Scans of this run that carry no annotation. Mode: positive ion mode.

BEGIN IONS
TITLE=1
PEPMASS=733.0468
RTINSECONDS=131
131.006 196
149.013 301
167.023 163
377.017 554
397.022 85
602.013 167
622.031 999
623.030 136
644.013 851
645.014 109
END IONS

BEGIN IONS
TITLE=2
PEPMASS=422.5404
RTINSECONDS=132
131.000 999
149.013 690
153.007 269
167.024 723
351.964 203
END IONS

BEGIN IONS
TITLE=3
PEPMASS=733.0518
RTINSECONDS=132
115.039 83
131.002 98
149.012 175
167.020 198
377.018 353
386.019 167
602.018 87
622.028 990
623.034 108
644.009 999
END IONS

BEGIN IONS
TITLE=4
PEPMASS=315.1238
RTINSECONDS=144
105.035 410
131.001 133
149.012 272
149.059 999
150.064 141
167.019 78
175.027 55
221.034 65
239.043 71
END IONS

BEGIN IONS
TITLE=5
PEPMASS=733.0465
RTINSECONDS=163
115.038 113
131.004 159
149.014 463
167.026 191
377.012 516
386.025 90
602.023 162
622.028 999
623.029 311
644.012 777
645.019 162
END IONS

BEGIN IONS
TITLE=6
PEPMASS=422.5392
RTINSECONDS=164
98.977 165
131.001 903
149.012 999
167.022 399
415.968 177
END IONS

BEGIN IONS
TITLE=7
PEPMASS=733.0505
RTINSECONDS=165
131.003 127
149.012 295
167.025 145
377.020 366
386.020 135
602.018 119
622.025 934
623.029 183
644.010 999
END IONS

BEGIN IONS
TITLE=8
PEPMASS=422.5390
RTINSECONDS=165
131.001 697
149.013 999
167.022 326
199.002 154
289.941 174
END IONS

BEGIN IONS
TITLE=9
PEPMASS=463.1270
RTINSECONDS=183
131.002 256
149.012 376
159.012 77
167.023 296
177.023 230
195.031 310
205.016 55
223.028 285
241.038 200
251.057 249
252.056 54
279.055 436
295.087 44
297.065 999
298.067 209
303.122 182
315.075 75
371.082 54
END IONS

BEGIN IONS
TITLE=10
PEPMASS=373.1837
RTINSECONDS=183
159.010 112
177.022 510
178.023 51
181.044 62
183.041 44
195.033 365
196.039 70
199.055 193
201.048 72
209.043 47
223.029 143
241.040 74
373.183 999
END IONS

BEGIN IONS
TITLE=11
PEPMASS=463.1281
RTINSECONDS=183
131.002 249
149.012 420
167.023 269
177.020 289
195.032 281
205.016 104
213.044 76
223.027 202
241.040 258
251.060 312
260.046 67
279.053 398
280.062 66
297.064 999
298.067 156
303.119 183
315.079 94
371.077 72
END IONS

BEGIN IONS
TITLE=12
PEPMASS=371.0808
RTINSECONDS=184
159.013 254
177.023 859
195.009 117
195.032 999
199.051 119
221.031 184
223.027 139
241.038 162
END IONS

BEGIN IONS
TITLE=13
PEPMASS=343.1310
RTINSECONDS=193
105.033 134
163.078 74
213.067 150
241.062 55
269.064 66
301.132 45
325.116 110
341.264 45
343.129 999
END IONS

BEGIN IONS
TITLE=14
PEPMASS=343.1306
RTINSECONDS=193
105.035 63
163.073 53
174.995 28
213.070 126
249.027 30
301.124 25
325.117 57
343.129 999
END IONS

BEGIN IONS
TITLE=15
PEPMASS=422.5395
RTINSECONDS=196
85.029 395
103.040 636
116.988 187
127.038 619
131.002 999
145.050 260
149.013 900
167.021 726
END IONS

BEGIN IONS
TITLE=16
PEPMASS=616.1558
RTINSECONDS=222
153.018 201
289.070 999
290.074 230
317.048 72
318.071 111
331.102 286
345.029 82
363.038 132
381.048 126
393.969 68
394.071 79
405.051 79
462.098 256
483.113 165
489.069 103
507.074 78
540.005 158
558.014 68
END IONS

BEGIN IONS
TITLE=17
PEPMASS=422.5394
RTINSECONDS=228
131.002 695
149.012 999
151.010 214
167.022 549
END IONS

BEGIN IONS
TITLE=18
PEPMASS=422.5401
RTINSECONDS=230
131.002 999
149.012 949
167.024 461
167.067 293
331.948 230
END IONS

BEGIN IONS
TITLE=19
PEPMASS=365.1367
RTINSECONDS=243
98.976 91
110.974 70
128.986 93
143.001 185
149.018 82
153.018 757
177.054 569
178.062 76
179.029 127
201.005 155
203.023 116
219.014 204
237.029 165
303.086 999
304.093 153
344.017 108
359.042 119
365.139 151
END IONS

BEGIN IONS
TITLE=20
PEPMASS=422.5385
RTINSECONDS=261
112.995 139
131.002 871
149.011 999
150.016 142
167.025 199
311.083 139
333.064 300
393.978 315
END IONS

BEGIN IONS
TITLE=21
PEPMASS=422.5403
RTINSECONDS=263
112.991 169
131.002 804
149.013 999
153.006 169
167.024 614
167.071 261
193.084 197
297.991 171
415.975 167
END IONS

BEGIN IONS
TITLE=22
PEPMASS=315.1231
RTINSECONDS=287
98.977 53
105.034 358
106.038 68
131.002 99
137.058 61
143.092 45
149.012 118
149.060 999
150.062 130
167.026 58
191.027 50
END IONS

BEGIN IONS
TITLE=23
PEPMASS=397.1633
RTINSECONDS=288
137.061 297
138.064 92
203.068 70
207.070 44
217.084 52
255.060 45
269.066 52
397.162 999
END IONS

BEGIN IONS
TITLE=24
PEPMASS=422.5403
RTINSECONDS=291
112.992 139
131.002 688
137.061 196
149.011 999
167.024 686
221.119 182
351.958 125
393.972 137
413.977 128
415.973 188
END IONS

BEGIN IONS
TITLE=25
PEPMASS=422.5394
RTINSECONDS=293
98.977 131
119.003 165
131.003 858
137.061 151
149.012 999
167.022 510
393.972 121
415.966 161
END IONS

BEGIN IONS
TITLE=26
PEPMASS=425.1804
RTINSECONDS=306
119.002 131
131.000 787
149.013 999
167.019 451
202.107 160
289.058 369
309.961 114
373.962 120
381.192 178
393.973 140
415.974 118
425.175 255
END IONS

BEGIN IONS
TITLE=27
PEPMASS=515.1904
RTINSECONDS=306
153.053 250
154.056 28
175.037 53
179.072 240
180.073 46
193.088 44
233.120 35
373.174 42
374.165 33
395.148 283
396.147 75
423.143 27
455.168 240
456.168 90
515.189 999
END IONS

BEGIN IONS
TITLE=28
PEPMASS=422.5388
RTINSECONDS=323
98.973 166
112.994 122
131.002 906
137.059 416
138.063 240
149.013 999
167.025 795
221.035 119
393.969 132
END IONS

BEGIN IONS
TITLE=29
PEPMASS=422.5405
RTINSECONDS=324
98.975 167
112.991 200
131.001 877
137.060 141
149.013 999
167.022 401
289.946 172
END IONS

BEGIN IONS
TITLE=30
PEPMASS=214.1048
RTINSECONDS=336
106.019 59
112.991 59
115.023 111
122.035 141
124.029 125
131.002 327
137.060 999
138.065 85
149.013 260
167.025 157
179.001 43
197.016 58
END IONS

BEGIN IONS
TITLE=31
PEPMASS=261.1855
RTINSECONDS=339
98.975 72
103.055 127
115.023 72
117.069 209
119.003 55
131.001 779
131.051 629
132.005 117
137.059 939
143.033 103
145.066 449
149.012 999
159.084 72
163.076 590
167.023 501
177.090 240
184.988 115
185.031 59
END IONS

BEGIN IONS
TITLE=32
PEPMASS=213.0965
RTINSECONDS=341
94.041 61
98.976 53
115.030 52
116.982 44
122.037 148
131.003 151
137.032 56
137.060 999
138.063 74
149.011 165
167.025 77
198.112 44
END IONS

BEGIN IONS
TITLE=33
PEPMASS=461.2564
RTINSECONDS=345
122.038 26
137.060 999
138.063 94
194.060 109
211.028 29
214.076 109
233.049 117
235.099 56
244.103 64
251.059 495
252.064 52
264.120 104
269.070 630
270.074 75
287.080 62
309.103 47
314.164 195
314.666 78
END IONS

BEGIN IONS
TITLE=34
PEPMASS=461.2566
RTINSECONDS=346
137.060 970
138.064 125
149.016 66
167.023 59
194.059 59
195.048 56
233.050 234
251.060 691
252.067 111
264.115 63
269.070 999
270.071 177
287.047 73
287.082 191
314.165 167
314.668 65
351.148 65
387.123 153
END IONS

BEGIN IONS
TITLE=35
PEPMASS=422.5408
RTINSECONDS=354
112.992 157
131.002 881
137.057 119
149.013 999
163.075 184
167.023 388
END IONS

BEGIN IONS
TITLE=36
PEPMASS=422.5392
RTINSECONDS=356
112.990 135
116.981 113
131.002 840
149.014 999
167.022 411
413.979 157
END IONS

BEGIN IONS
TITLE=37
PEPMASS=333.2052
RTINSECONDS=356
105.036 270
106.034 53
131.002 80
149.013 103
149.061 999
150.063 133
151.006 59
END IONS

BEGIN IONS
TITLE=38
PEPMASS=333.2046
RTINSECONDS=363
105.035 189
131.003 87
149.060 999
150.061 188
167.024 55
202.106 54
333.203 111
END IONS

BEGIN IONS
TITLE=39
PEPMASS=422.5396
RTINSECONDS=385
98.977 203
131.000 999
149.011 946
167.021 322
289.944 180
393.977 228
413.970 195
END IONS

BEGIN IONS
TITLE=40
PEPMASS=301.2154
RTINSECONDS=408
60.046 26
81.070 37
83.087 55
95.086 97
97.102 28
109.100 59
123.116 33
157.101 24
240.270 127
254.236 24
254.285 957
255.288 190
256.289 32
266.285 258
267.287 44
284.294 999
285.300 239
END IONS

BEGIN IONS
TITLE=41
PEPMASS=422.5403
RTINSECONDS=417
98.974 138
131.002 921
149.014 999
167.023 525
331.945 142
415.972 206
END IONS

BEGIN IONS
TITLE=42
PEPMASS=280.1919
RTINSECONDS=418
109.102 51
137.095 42
150.090 62
152.109 36
195.087 87
224.129 999
225.132 91
280.191 598
END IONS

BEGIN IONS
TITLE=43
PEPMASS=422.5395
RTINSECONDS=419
112.990 109
131.002 999
149.012 666
167.022 333
331.952 114
393.970 125
END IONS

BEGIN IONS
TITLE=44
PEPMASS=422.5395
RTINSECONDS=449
100.990 272
112.996 144
131.002 815
149.013 999
167.025 309
END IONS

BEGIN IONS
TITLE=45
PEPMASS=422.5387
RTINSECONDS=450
131.003 371
149.012 999
167.023 332
223.051 172
393.970 168
END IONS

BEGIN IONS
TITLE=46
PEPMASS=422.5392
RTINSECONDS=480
131.000 999
149.012 519
167.024 355
331.953 199
393.980 183
END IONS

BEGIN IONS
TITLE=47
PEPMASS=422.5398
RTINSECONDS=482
131.001 582
149.014 999
167.022 607
353.964 184
373.963 175
END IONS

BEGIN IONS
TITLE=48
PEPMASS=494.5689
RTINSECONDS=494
149.013 26
203.056 36
494.567 999
END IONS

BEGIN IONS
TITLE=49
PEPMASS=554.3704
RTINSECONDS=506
123.120 49
340.321 175
389.255 54
447.295 49
554.375 999
END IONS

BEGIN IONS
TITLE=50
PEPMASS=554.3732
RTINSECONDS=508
233.173 53
331.204 54
340.325 91
554.373 999
END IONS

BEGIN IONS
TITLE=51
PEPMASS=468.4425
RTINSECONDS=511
98.976 47
102.091 78
123.116 69
311.297 537
312.299 138
328.322 84
329.323 45
332.101 55
368.352 999
369.357 356
466.536 360
468.442 740
END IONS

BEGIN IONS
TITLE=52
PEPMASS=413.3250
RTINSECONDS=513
410.475 133
411.477 104
413.325 999
END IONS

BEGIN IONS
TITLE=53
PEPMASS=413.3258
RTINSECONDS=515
410.472 381
411.478 230
413.324 999
END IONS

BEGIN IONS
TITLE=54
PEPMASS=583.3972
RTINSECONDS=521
175.134 39
389.250 26
447.289 59
558.014 68
583.395 999
END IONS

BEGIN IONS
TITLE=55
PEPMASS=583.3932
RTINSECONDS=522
117.091 52
389.256 47
505.339 59
558.017 86
583.393 999
END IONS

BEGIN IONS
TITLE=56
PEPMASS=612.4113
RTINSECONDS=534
231.086 34
337.104 30
447.297 53
612.416 999
END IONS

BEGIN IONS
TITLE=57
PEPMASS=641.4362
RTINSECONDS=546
389.254 47
447.296 66
563.381 40
641.436 999
END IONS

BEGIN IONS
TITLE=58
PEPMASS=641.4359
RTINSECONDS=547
203.053 36
283.264 22
389.257 64
447.290 28
621.426 29
641.437 999
END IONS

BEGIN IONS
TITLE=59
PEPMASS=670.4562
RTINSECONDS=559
117.089 42
313.200 32
389.256 26
447.299 42
622.040 43
670.456 999
END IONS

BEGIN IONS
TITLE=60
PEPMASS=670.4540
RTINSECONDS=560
117.093 37
175.136 31
447.286 36
505.329 30
563.377 30
622.022 55
670.456 999
END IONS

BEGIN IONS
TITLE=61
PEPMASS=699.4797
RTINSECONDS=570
337.113 40
389.254 37
505.327 44
699.476 999
END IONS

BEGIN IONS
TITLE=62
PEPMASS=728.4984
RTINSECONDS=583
157.105 30
175.130 39
186.124 37
389.256 30
447.301 42
505.341 44
728.498 999
END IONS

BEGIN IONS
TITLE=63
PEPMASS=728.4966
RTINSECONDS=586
175.133 44
336.827 56
337.104 399
338.108 113
505.345 47
728.497 999
END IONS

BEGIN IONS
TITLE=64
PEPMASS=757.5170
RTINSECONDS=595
184.074 44
755.471 77
757.523 999
END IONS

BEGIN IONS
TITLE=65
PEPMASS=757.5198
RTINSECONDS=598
447.301 41
617.556 38
755.463 72
757.516 999
END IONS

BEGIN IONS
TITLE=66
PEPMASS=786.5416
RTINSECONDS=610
184.078 103
190.902 47
365.135 39
447.303 71
786.539 999
END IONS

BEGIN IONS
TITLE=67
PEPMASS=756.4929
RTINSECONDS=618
284.811 52
337.102 60
733.492 108
756.494 999
END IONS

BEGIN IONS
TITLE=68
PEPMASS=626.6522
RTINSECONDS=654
190.900 36
332.953 22
393.972 37
415.981 32
456.989 32
476.999 22
477.993 47
478.984 52
540.004 33
541.012 131
542.011 51
559.021 34
622.027 55
623.032 999
623.378 24
624.034 627
624.379 27
625.036 78
END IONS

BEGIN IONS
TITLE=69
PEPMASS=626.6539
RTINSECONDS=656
190.900 46
331.956 22
393.972 39
394.973 25
414.979 22
456.996 32
476.997 31
477.992 39
478.994 60
540.009 33
541.008 155
542.013 43
559.015 35
622.025 28
623.034 999
624.034 577
624.391 26
625.039 66
END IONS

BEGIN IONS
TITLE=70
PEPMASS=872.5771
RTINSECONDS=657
87.044 38
175.135 28
190.904 119
200.121 64
203.052 72
365.135 38
417.249 65
475.287 49
496.333 41
533.334 48
591.379 48
649.411 47
650.414 42
765.494 44
850.078 28
870.088 35
870.608 38
872.578 999
END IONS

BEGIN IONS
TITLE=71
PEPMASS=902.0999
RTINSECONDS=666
87.044 56
117.093 33
157.113 22
200.118 50
231.089 52
359.206 25
417.250 42
475.287 51
533.326 45
591.368 39
649.424 58
765.495 25
766.491 22
899.122 48
899.619 80
899.954 76
900.288 42
902.101 999
END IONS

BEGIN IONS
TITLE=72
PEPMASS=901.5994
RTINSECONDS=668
87.046 23
117.093 29
190.903 46
200.122 28
231.088 54
417.247 43
475.288 55
533.331 75
591.383 38
649.421 49
650.420 26
707.448 24
765.496 57
823.550 34
899.120 37
899.624 99
899.901 22
901.596 999
END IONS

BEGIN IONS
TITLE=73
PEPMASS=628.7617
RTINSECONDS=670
190.901 107
621.425 52
628.760 999
END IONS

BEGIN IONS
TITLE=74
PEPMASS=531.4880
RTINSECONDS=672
190.906 69
203.052 243
365.105 80
381.807 54
529.327 65
531.490 999
END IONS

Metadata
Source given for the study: food metagenome
Instrument: maXis
Study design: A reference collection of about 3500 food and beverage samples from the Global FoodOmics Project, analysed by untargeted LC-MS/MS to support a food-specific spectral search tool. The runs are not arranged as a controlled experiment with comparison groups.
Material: food and beverage
Method: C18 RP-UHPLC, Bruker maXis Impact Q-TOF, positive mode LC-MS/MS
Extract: ethanol
Title: Global Foodomics dataset 3500
Keywords: food
Accession: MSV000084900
